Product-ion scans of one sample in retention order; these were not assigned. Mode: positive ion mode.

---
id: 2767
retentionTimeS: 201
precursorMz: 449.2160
productMz: [73.0359, 120.0769, 217.1345, 285.0457, 302.1441, 308.3012]
ab: [50, 100, 50, 50, 100, 100]

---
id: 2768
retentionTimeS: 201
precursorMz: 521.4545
productMz: [57.0706, 95.0850, 135.1248, 503.2404, 521.4557]
ab: [100, 100, 100, 100, 100]

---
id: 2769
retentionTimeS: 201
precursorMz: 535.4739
productMz: [209.1868, 535.4753]
ab: [50, 100]

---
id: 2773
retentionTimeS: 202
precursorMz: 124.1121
productMz: [42.0369, 83.0552]
ab: [100, 50]

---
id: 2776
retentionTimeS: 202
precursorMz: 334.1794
productMz: [129.1021, 234.0672, 234.0887, 261.0987, 280.2804, 288.1000]
ab: [50, 50, 50, 100, 50, 50]

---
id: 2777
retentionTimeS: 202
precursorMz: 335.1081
productMz: [56.0518, 61.0078, 70.0644, 84.0429, 98.0566, 98.9827, 102.0568, 104.0525, 116.0627, 144.0556, 144.0675, 146.0612, 162.0765, 202.0198, 202.0358, 217.0639, 220.0367, 234.0822]
ab: [33, 33, 67, 67, 67, 33, 67, 100, 33, 33, 67, 33, 67, 67, 33, 100, 33, 33]

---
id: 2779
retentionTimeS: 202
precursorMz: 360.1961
productMz: [60.0795, 85.0287, 144.0945, 164.9984, 182.1515, 203.0778, 240.1277, 240.1452, 257.1672, 283.1886]
ab: [50, 100, 50, 50, 50, 50, 50, 100, 50, 50]

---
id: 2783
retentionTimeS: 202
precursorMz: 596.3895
productMz: [184.0663, 364.7388]
ab: [100, 50]

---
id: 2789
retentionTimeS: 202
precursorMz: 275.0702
productMz: [79.0525, 86.0592]
ab: [50, 100]

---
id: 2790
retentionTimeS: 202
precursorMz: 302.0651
productMz: [70.0678, 84.0530, 170.0964, 211.0746, 213.0452]
ab: [50, 100, 50, 50, 50]

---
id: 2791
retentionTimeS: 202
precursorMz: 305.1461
productMz: [84.0337, 84.0427, 84.0505, 138.0410, 159.0740, 180.0634, 216.0399]
ab: [100, 100, 100, 100, 100, 100, 100]

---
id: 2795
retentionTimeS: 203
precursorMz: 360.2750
productMz: [85.0298, 86.0018, 95.0848, 111.0242, 182.1588, 212.1600, 223.1111, 240.1491, 241.1256, 251.1050, 257.1690, 257.1803, 257.1893, 318.0884]
ab: [50, 50, 25, 25, 100, 25, 50, 50, 25, 25, 75, 25, 25, 25]

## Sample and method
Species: Homo sapiens
MS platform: ABI Sciex 6600 TripleTOF
Study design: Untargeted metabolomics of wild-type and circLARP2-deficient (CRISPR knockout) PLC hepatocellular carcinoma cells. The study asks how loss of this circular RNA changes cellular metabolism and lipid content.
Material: Cultured cells
Strain: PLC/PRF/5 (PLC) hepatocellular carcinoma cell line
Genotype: wild type
Sample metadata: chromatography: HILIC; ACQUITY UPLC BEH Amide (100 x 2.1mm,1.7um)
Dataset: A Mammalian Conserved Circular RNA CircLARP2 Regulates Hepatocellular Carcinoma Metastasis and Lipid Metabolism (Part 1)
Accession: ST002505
